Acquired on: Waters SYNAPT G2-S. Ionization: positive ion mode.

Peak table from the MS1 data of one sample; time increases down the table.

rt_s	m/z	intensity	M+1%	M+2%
743	575.117	8.8e3	26	5
743	597.100	5.1e3	26	-
743	613.075	4.9e3	26	-
743	592.144	3.1e3	38	-
743	635.396	1.1e3	30	-
743	679.425	1.1e3	-	-
743	854.616	7.6e2	-	-
744	614.464	5.8e3	31	11
744	571.439	2.1e3	20	-
744	615.467	1.8e3	34	-
744	810.586	1.7e3	42	10
744	591.366	1.1e3	-	-
746	575.391	7.2e2	-	-
746	369.128	7.1e2	-	-
746	553.408	7.0e2	-	-
746	570.436	6.2e3	-	-
746	766.558	2.1e3	44	15
746	313.214	9.6e2	21	-
746	531.362	8.8e2	-	-
746	509.379	7.3e2	-	-
747	526.407	4.4e3	27	-
747	547.338	1.1e3	38	17
748	227.197	5.0e3	-	-
748	722.529	2.3e3	38	-
748	482.378	2.0e3	25	-
749	503.308	8.8e2	-	-
749	110.064	8.2e2	-	-
749	487.331	6.8e2	-	-
749	443.305	9.4e2	-	-
749	487.335	8.9e2	-	-
749	228.200	8.8e2	-	-
749	327.250	7.4e2	-	-
749	427.286	6.9e2	-	-
750	465.352	7.9e2	-	-
750	265.250	6.6e2	-	-
750	369.354	6.5e2	-	-
751	634.472	1.8e3	33	-
751	678.501	1.7e3	51	-
751	228.228	1.2e3	25	-
751	355.247	6.5e2	-	-
754	590.442	1.2e3	-	-
755	283.223	1.9e3	-	-
755	546.413	1.7e3	30	-
755	327.252	1.6e3	-	-
755	117.062	1.6e3	-	-
755	270.276	1.5e3	29	-
755	343.226	1.0e3	-	-
755	284.230	6.6e2	-	-
756	502.384	1.7e3	30	-
757	441.328	1.3e3	-	-
757	375.254	1.2e3	24	-
758	479.284	8.4e2	35	-
758	255.208	7.4e2	-	-
758	331.225	2.1e3	-	-
759	313.214	1.3e3	-	-
759	391.229	9.8e2	-	-
759	458.356	8.8e2	-	-
759	419.283	8.2e2	32	-
760	291.230	6.8e2	-	-
760	368.428	3.4e3	29	-
760	425.221	1.7e3	29	-
760	441.195	1.3e3	-	-
762	908.591	7.4e2	61	-
762	658.497	6.6e2	49	-
762	663.473	9.5e2	-	-
763	614.501	8.8e2	33	-
763	550.444	6.6e2	-	-
763	820.533	7.3e2	45	-
763	505.195	1.2e3	-	-
763	708.586	1.2e3	46	-
763	550.642	8.8e2	-	-
764	273.219	6.6e2	-	-
767	309.204	5.0e3	18	-
767	114.095	8.1e2	-	-
767	140.112	7.8e2	-	-
769	688.446	7.1e2	59	-
770	522.609	1.5e3	41	-
770	839.321	1.1e3	-	-
770	863.413	7.1e2	81	-
770	863.422	8.7e2	66	-
770	644.414	8.1e2	-	-
770	847.442	1.1e3	-	-
770	658.496	6.6e2	-	-
772	598.434	6.6e2	36	-
772	928.734	7.0e2	39	-
773	357.242	1.3e3	23	-
773	664.474	7.7e2	-	-
773	98.954	4.2e3	-	-
773	139.981	2.6e3	-	-
773	141.977	1.3e3	-	-
773	124.957	1.2e3	-	-
774	341.268	2.5e3	-	-
776	298.243	8.8e2	-	-
776	688.542	6.9e2	-	-
777	103.948	8.4e2	-	-
777	297.239	4.4e3	-	-
777	251.044	3.5e3	-	-
777	228.228	1.3e3	-	-
777	644.515	6.5e2	-	-
780	100.949	2.1e3	-	-
780	122.957	6.5e2	-	-
781	311.256	8.8e2	-	-
782	672.545	1.1e3	36	-
782	395.214	6.7e2	-	-
783	556.455	1.3e3	32	-
784	512.426	1.9e3	27	-
784	666.661	8.7e2	-	-
784	468.398	2.0e3	30	-
784	301.074	6.7e2	-	-
785	668.640	1.6e3	56	-
785	451.370	1.0e3	-	-
786	407.342	3.3e3	32	-
786	424.370	1.6e3	-	-
786	429.325	1.1e3	-	-
786	445.301	7.7e2	-	-
787	341.268	7.1e3	17	-
787	363.313	5.9e3	21	-
787	297.239	3.3e3	14	-
787	385.297	2.8e3	32	-
787	357.243	2.6e3	-	-
787	401.272	1.4e3	17	-
787	319.284	1.2e3	-	-
787	195.118	7.6e2	-	-
789	151.091	3.0e3	11	-
792	153.107	3.2e3	-	-
792	122.064	2.8e3	13	-
792	111.084	2.7e3	-	-
792	163.092	2.6e3	-	-
792	138.096	2.0e3	-	-
792	165.107	1.9e3	-	-
792	150.096	1.5e3	-	-
792	126.095	1.5e3	-	-
792	453.793	1.2e3	-	-
792	140.112	1.1e3	-	-
792	97.961	1.1e3	-	-
792	111.071	1.1e3	-	-
792	204.120	1.0e3	-	-
792	194.135	9.8e2	-	-
792	113.956	9.5e2	-	-
792	189.109	9.0e2	-	-
792	206.135	8.4e2	-	-
792	167.123	8.0e2	-	-
792	215.100	7.9e2	-	-
792	162.097	7.5e2	-	-
792	125.100	7.5e2	-	-
792	229.116	7.1e2	-	-
792	135.060	7.0e2	-	-
793	638.628	1.9e3	48	16
794	225.033	7.4e2	-	-
795	269.098	1.2e5	14	4
795	241.065	3.2e3	16	-
795	701.433	1.4e3	-	-
795	184.029	1.2e3	-	-
795	213.033	1.0e3	-	-
797	639.634	6.6e2	-	-
798	884.704	1.2e3	-	-
798	144.976	7.7e2	-	-
798	217.117	6.6e2	-	-
798	489.220	1.3e3	-	-
798	519.348	8.4e2	-	-
798	383.144	7.5e2	-	-
798	327.079	6.9e2	-	-
798	686.566	6.6e2	-	-
800	181.103	7.5e2	-	-
801	664.532	7.8e2	-	-
802	664.478	1.8e3	-	-
802	685.458	1.3e3	-	-
802	161.076	1.3e3	-	-
802	457.280	1.2e3	32	-
802	177.108	1.1e3	-	-
802	730.592	7.3e2	-	-
804	136.080	2.4e3	-	-
804	355.284	1.6e3	-	-
804	137.075	1.5e3	-	-
804	176.087	9.7e2	-	-
804	152.112	7.7e2	-	-
806	311.256	4.3e3	-	-
806	901.456	2.6e3	43	-
806	917.431	2.2e3	-	-
806	896.499	1.3e3	-	-
807	901.723	7.6e2	-	-
807	371.259	8.6e2	-	-
807	947.771	7.9e2	-	-
808	663.475	3.7e3	-	-
808	664.559	9.1e2	44	-
808	705.528	6.7e2	-	-
811	327.230	9.3e2	-	-
811	702.437	7.3e2	-	-
811	664.552	8.0e2	-	-
811	312.259	9.8e2	-	-
811	747.568	7.0e2	-	-
811	686.463	6.9e2	-	-
812	480.434	7.6e2	-	-
812	463.407	6.7e2	-	-
813	280.095	1.7e3	18	-
813	419.379	9.3e2	-	-
814	413.272	1.1e3	-	-
814	840.668	1.0e3	-	-
814	103.948	8.7e2	-	-
815	256.261	2.1e3	-	-
815	337.236	8.8e2	-	-
817	110.064	3.2e3	-	-
817	149.076	2.7e3	-	-
817	112.080	2.6e3	-	-
817	155.123	2.0e3	-	-
817	192.119	1.9e3	-	-
817	150.096	1.8e3	-	-
817	134.064	1.6e3	-	-
817	202.104	1.5e3	-	-
817	190.103	1.5e3	-	-
817	176.088	1.4e3	-	-
817	180.119	1.4e3	-	-
817	178.103	1.4e3	-	-
817	109.069	1.3e3	-	-
817	453.791	1.1e3	-	-
817	167.123	1.0e3	-	-
817	188.088	1.0e3	-	-
817	179.123	9.8e2	-	-
817	140.111	8.8e2	-	-
817	162.096	8.5e2	-	-
817	174.072	8.4e2	-	-
817	164.112	8.3e2	-	-
817	219.131	7.2e2	-	-
817	95.053	7.1e2	-	-
817	231.132	7.0e2	-	-
818	340.323	1.2e3	-	-
818	97.068	6.9e2	-	-
818	133.056	6.7e2	-	-
819	148.080	1.3e3	-	-
819	841.678	1.1e3	-	-
822	270.277	1.6e4	17	3
822	840.673	2.2e3	-	-
822	705.535	7.5e2	-	-
822	139.091	6.9e2	-	-
823	124.080	2.9e3	-	-
823	441.304	1.8e3	-	-
823	282.277	2.3e3	25	-
823	664.539	6.9e2	-	-
824	445.396	7.7e2	-	-
826	788.638	6.6e2	-	-
826	423.350	6.5e2	-	-
826	840.675	2.0e3	-	-
826	451.310	7.7e2	-	-
826	947.770	1.2e3	-	-
827	789.638	6.9e2	-	-
827	284.294	6.5e2	-	-
827	536.178	6.5e2	-	-
828	194.135	7.4e2	-	-
829	174.084	1.2e3	-	-
833	149.017	1.3e3	-	-
834	413.272	3.8e3	26	-
834	147.060	7.3e2	-	-
834	494.577	1.0e3	39	-
835	429.247	2.6e3	28	19
836	393.302	7.8e3	24	4
836	409.277	3.2e3	32	14
836	719.550	7.4e2	-	-
836	215.100	7.5e2	-	-
840	325.272	1.2e3	16	-
840	133.057	7.3e2	-	-
840	640.607	2.0e3	43	-
840	175.092	1.5e3	-	-
843	109.069	9.8e2	-	-
843	839.331	6.7e2	-	-
845	610.595	1.4e3	-	-
846	840.324	6.8e2	-	-
846	189.108	6.5e2	-	-
846	796.645	3.5e3	41	16
846	179.088	7.0e2	-	-
848	931.796	9.1e2	-	-
848	173.076	6.6e2	-	-
848	668.516	7.0e2	-	-
849	107.053	6.9e2	-	-
850	283.262	6.5e2	-	-
851	103.948	8.1e2	-	-
854	635.508	9.7e2	80	-
854	733.563	9.0e2	-	-
854	584.490	8.7e2	-	-
854	948.774	9.2e2	-	-
854	761.594	6.8e2	70	-
854	297.217	6.5e2	-	-
855	719.545	8.1e2	-	-
855	125.075	7.4e2	-	-
855	706.531	6.7e2	-	-
856	540.460	1.0e3	-	-
856	150.096	1.0e3	-	-
856	931.803	9.9e2	67	-
856	217.116	9.4e2	-	-
859	839.322	1.6e3	-	-
859	496.432	1.1e3	25	-
859	663.483	9.0e2	-	-
859	429.247	7.0e2	-	-
860	947.772	1.8e3	-	-
860	435.374	1.3e3	26	-
860	636.511	6.8e2	-	-
860	550.643	3.6e3	49	-
860	902.731	1.0e3	-	-
860	705.527	1.0e3	-	-
861	413.329	1.0e3	41	-
861	391.346	2.6e3	30	-
861	429.305	6.8e2	-	-
862	385.276	1.8e3	21	-
862	457.280	1.7e3	-	-
862	369.301	1.6e3	-	-
862	325.272	1.1e3	-	-
862	347.318	8.4e2	-	-
862	355.072	6.6e2	-	-
863	182.185	8.7e2	-	-
864	747.580	7.4e2	64	-
864	692.521	7.0e2	-	-
864	901.726	1.3e3	-	-
864	705.532	1.1e3	-	-
865	840.327	7.8e2	-	-
866	719.551	9.9e2	-	-
866	677.496	7.5e2	62	-
866	505.195	1.5e3	29	-
866	948.778	9.6e2	-	-
867	691.514	1.0e3	42	28
867	931.799	8.9e2	-	-
868	752.615	2.6e3	-	-
871	151.092	1.2e3	-	-
871	753.620	9.5e2	-	-
872	301.075	7.0e2	-	-
874	155.123	1.0e3	-	-
874	338.343	4.5e3	28	-
875	252.856	1.4e3	-	-
876	98.954	2.5e4	2	36
876	139.981	1.6e4	5	36
876	124.958	5.9e3	-	-
876	198.935	3.2e3	14	-
876	188.896	2.2e3	-	-
876	165.985	2.2e3	-	-
876	115.957	2.1e3	-	-
876	250.860	2.1e3	-	-
876	126.953	2.0e3	13	10
876	216.909	1.8e3	-	-
876	218.906	1.5e3	-	-
876	102.947	1.4e3	-	-
876	99.961	1.3e3	-	-
876	117.952	9.0e2	-	-
876	236.879	7.5e2	-	-
876	182.956	7.2e2	-	-
876	167.981	7.0e2	-	-
876	143.974	7.0e2	-	-
876	254.852	7.0e2	-	-
876	222.865	6.9e2	-	-
878	214.913	3.0e4	-	-
878	84.952	9.5e3	-	-
878	232.887	6.1e3	-	-
878	344.877	3.9e3	-	-
878	234.882	2.5e3	-	-
878	170.922	2.4e3	-	-
878	230.886	2.3e3	-	-
878	229.890	1.9e3	-	-
878	125.979	1.6e3	-	-
878	140.910	1.4e3	-	-
878	186.918	1.1e3	-	-
878	158.884	1.0e3	-	-
878	305.109	9.4e2	-	-
878	190.891	7.7e2	-	-
879	184.880	1.2e3	-	-
879	140.989	1.1e3	-	-
879	156.884	1.0e3	-	-
880	137.958	8.4e2	-	-
881	122.957	8.4e2	-	-
884	284.236	8.0e2	-	-
887	72.929	8.3e2	-	-
891	131.923	8.6e2	-	-
891	112.949	9.1e2	-	-
892	101.942	1.3e3	-	-
